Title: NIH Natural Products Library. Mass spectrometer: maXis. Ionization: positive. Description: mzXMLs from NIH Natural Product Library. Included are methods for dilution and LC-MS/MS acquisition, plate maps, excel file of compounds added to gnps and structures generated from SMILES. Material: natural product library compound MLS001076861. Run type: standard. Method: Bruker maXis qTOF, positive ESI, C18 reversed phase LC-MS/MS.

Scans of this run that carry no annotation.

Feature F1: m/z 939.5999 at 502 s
m_z = { 219.1777,220.1740,226.9527,301.1795,430.9304,637.4318,640.4302,661.3890,937.3132,939.5945 };
h = { 55,53,32,51,27,25,26,88,27,999 };

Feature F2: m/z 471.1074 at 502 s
m_z = { 99.9761,111.9253,116.0533,117.0587,128.1416,129.9890,172.1144,215.9464,270.9515,469.3859 };
h = { 129,124,182,148,134,112,999,131,122,173 };

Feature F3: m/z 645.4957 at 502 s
m_z = { 162.9103,255.1203,265.1028,400.6983,527.4488,557.4890,620.4417,642.4346,643.4597,645.4888 };
h = { 92,90,87,90,89,102,102,168,116,999 };

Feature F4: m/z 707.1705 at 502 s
m_z = { 226.9565,233.9154,255.0090,260.9839,269.0090,369.3105,704.3894,704.5109,705.5132,707.1699 };
h = { 267,340,284,284,290,290,272,324,539,999 };

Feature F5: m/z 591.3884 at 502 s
m_z = { 139.0741,270.2770,406.1790,479.2653,480.2731,485.2694,588.3658,588.8535,589.4359,591.3887 };
h = { 355,237,241,372,372,228,219,223,263,999 };

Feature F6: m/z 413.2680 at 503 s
m_z = { 107.9645,123.1159,172.1107,188.0055,190.0798,283.2657,353.1217,372.2001,393.2986,411.3054 };
h = { 749,812,770,812,958,791,833,999,749,770 };

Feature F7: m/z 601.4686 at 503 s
m_z = { 129.9844,204.0588,486.3573,537.4052,598.3917,598.8892,598.9305,599.0395,599.3848,601.4630 };
h = { 68,72,63,72,98,66,116,62,62,999 };

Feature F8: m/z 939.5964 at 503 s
m_z = { 126.1016,220.1743,226.9522,267.7988,315.0767,409.3373,661.4149,754.6243,937.6447,939.5943 };
h = { 60,55,127,54,55,63,61,55,68,999 };

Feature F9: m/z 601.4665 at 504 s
m_z = { 129.9888,175.9517,297.0903,341.3710,380.2911,439.2604,598.4009,598.8959,599.4031,601.4639 };
h = { 93,93,91,86,88,95,128,155,91,999 };

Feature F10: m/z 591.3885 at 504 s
m_z = { 107.9705,195.0638,421.2586,481.2545,481.2854,533.3693,533.3840,533.3940,545.3555,589.3833 };
h = { 589,999,715,631,715,747,610,757,631,747 };

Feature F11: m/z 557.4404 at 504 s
m_z = { 148.1698,216.9270,257.2096,291.8784,421.1349,421.9359,499.3694,552.2794,555.7413,557.4390 };
h = { 75,96,84,75,87,70,85,85,82,999 };

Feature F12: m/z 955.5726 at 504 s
m_z = { 158.9584,226.9539,243.9406,362.9198,372.8410,413.9974,464.8938,482.2219,537.4069,953.6816 };
h = { 304,999,472,439,412,338,324,317,526,344 };
